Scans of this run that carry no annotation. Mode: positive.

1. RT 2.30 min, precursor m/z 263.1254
70.034, 6
103.027, 13
116.045, 25
119.986, 8
120.055, 100
121.059, 8
142.099, 11
174.074, 10

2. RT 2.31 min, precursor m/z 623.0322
331.946, 8
351.950, 6
353.948, 4
393.963, 17
413.970, 10
415.966, 11
455.984, 13
457.978, 5
475.990, 19
477.984, 29
540.004, 77
541.006, 9
558.016, 25
623.032, 100

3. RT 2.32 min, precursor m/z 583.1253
212.998, 39
214.001, 5
215.013, 25
240.995, 100
241.998, 14
242.991, 9
403.056, 11
421.067, 34
422.071, 6
423.065, 4
583.127, 8

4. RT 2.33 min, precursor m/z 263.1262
70.033, 7
93.042, 4
99.052, 5
102.010, 8
103.027, 13
116.045, 24
119.987, 19
120.055, 100
121.059, 8
142.100, 28
174.074, 23
218.067, 6
242.991, 7

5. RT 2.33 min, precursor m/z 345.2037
72.049, 17
86.067, 23
97.996, 11
127.062, 44
132.077, 13
141.079, 70
152.048, 23
156.080, 10
169.076, 41
186.105, 100
201.105, 24
212.998, 21
285.024, 22
311.149, 9

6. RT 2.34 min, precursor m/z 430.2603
72.050, 15
86.067, 58
129.078, 13
147.054, 22
157.076, 21
157.112, 100
158.115, 11
185.109, 53
185.146, 14
186.112, 8
213.142, 9
215.123, 14
245.170, 16
246.130, 17

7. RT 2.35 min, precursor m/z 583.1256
186.980, 4
212.998, 45
214.000, 5
215.014, 32
216.016, 5
240.995, 100
241.998, 14
242.991, 8
403.056, 16
421.067, 31
422.071, 6
583.125, 7

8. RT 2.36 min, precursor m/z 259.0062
99.994, 67
120.056, 9
125.976, 15
127.992, 11
131.986, 7
143.988, 12
156.968, 11
171.986, 18
208.012, 6
212.997, 13
225.969, 7
240.995, 100
241.997, 10
242.991, 7

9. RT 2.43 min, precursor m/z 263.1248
70.034, 5
103.027, 12
116.045, 24
120.055, 100
121.058, 8

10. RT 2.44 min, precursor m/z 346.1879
70.034, 12
72.050, 10
86.067, 23
110.045, 23
127.061, 17
129.078, 9
141.079, 10
142.063, 35
169.076, 15
175.099, 15
183.130, 12
187.088, 100
212.998, 9
285.024, 9

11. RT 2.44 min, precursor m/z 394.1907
70.034, 21
84.051, 27
86.067, 60
110.045, 22
116.045, 16
120.056, 100
129.078, 63
136.052, 38
199.088, 12
212.999, 14
215.011, 10
233.151, 11
334.167, 21
352.178, 61

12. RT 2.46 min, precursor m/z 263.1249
70.034, 7
103.027, 11
116.045, 20
120.055, 100
121.058, 8

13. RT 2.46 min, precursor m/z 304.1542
72.050, 9
86.067, 5
130.041, 4
132.056, 7
144.058, 10
146.037, 37
159.069, 18
170.039, 6
188.051, 100
189.054, 9
205.079, 11

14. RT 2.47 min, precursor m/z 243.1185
84.015, 35
86.067, 38
132.077, 14
156.967, 18
158.959, 4
159.967, 15
184.965, 23
187.056, 4
212.998, 100
214.003, 7

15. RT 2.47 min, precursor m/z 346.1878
72.049, 17
84.051, 22
86.068, 34
110.044, 13
127.062, 19
129.078, 23
141.078, 21
142.063, 28
169.077, 21
187.088, 100
201.105, 17
212.074, 14
212.997, 22
285.023, 19

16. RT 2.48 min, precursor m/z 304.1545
72.050, 9
130.040, 5
132.056, 10
144.058, 14
146.037, 35
159.070, 23
170.039, 7
188.051, 100
189.055, 10
205.079, 10

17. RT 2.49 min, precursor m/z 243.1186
84.015, 40
86.067, 100
132.078, 17
156.968, 9
159.966, 7
184.965, 16
212.998, 56

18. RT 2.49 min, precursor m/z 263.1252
70.034, 7
103.027, 12
116.045, 25
120.056, 100
121.058, 7
236.134, 5

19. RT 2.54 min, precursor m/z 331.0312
86.067, 13
91.026, 18
98.980, 10
119.024, 19
120.056, 14
129.078, 8
136.052, 100
137.055, 8
142.027, 97
159.967, 11
175.066, 14
189.980, 34
212.998, 24
215.014, 73

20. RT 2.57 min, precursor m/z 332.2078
72.050, 13
86.068, 18
110.045, 16
120.056, 17
128.083, 14
129.078, 17
132.079, 11
142.026, 12
158.096, 29
173.108, 19
175.067, 23
212.998, 100
215.013, 17
233.133, 18

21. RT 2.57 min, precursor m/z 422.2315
120.056, 11
129.078, 11
131.039, 8
132.023, 9
136.052, 9
149.052, 93
180.045, 22
236.133, 19
261.112, 12
293.104, 100
294.108, 13
405.162, 57
406.165, 10
422.232, 29

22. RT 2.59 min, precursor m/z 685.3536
155.060, 55
169.113, 100
197.111, 86
226.140, 47
254.135, 67
287.087, 45
339.120, 53
367.116, 56
399.253, 48
438.195, 94
466.190, 80
483.216, 83
579.275, 48
596.303, 57

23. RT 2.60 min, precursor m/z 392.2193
144.079, 5
236.134, 100
237.138, 11
374.209, 21
392.221, 36

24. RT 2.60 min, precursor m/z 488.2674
86.067, 100
110.046, 31
120.056, 43
129.078, 91
143.095, 66
158.096, 33
171.092, 59
185.109, 29
187.087, 35
197.110, 33
201.105, 60
215.122, 41
243.120, 34
286.128, 29

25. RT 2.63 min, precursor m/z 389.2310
72.050, 20
86.067, 62
110.044, 24
120.056, 40
129.078, 47
132.078, 40
136.053, 19
143.095, 47
144.079, 16
173.109, 21
189.104, 18
201.106, 17
219.117, 16
236.134, 100

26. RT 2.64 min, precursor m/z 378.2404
120.056, 7
144.079, 4
162.092, 4
236.134, 100
237.137, 11
360.229, 7
376.225, 6
378.241, 27

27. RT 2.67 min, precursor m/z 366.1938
72.050, 18
86.067, 26
110.045, 15
116.046, 10
119.023, 10
120.055, 45
128.083, 20
129.080, 11
136.052, 100
166.065, 44
173.109, 24
188.052, 21
207.096, 12
267.121, 15

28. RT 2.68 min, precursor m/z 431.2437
86.067, 100
102.027, 27
120.056, 24
129.078, 35
132.078, 46
143.095, 68
158.096, 28
159.056, 23
171.094, 43
185.146, 24
197.110, 50
201.106, 39
236.133, 69
243.118, 58

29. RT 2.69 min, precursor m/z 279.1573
69.038, 7
84.015, 8
86.067, 77
87.071, 4
103.027, 8
120.056, 100
121.058, 11
129.079, 5
140.017, 5
166.065, 13
231.078, 5

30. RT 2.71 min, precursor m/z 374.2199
84.015, 4
86.067, 19
102.028, 5
129.042, 8
129.078, 5
132.078, 4
144.080, 6
170.097, 6
197.110, 15
215.014, 4
215.122, 21
236.134, 100
360.230, 13

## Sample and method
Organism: Suillellus amygdalinus
Acquired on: impact HD
Sample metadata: material: mushroom fruiting body tissue; setting: wild collected, mushroom festival, rural; extract: methanol
Dataset: Mount Pisgah Mushrooms 2019 Samples
Accession: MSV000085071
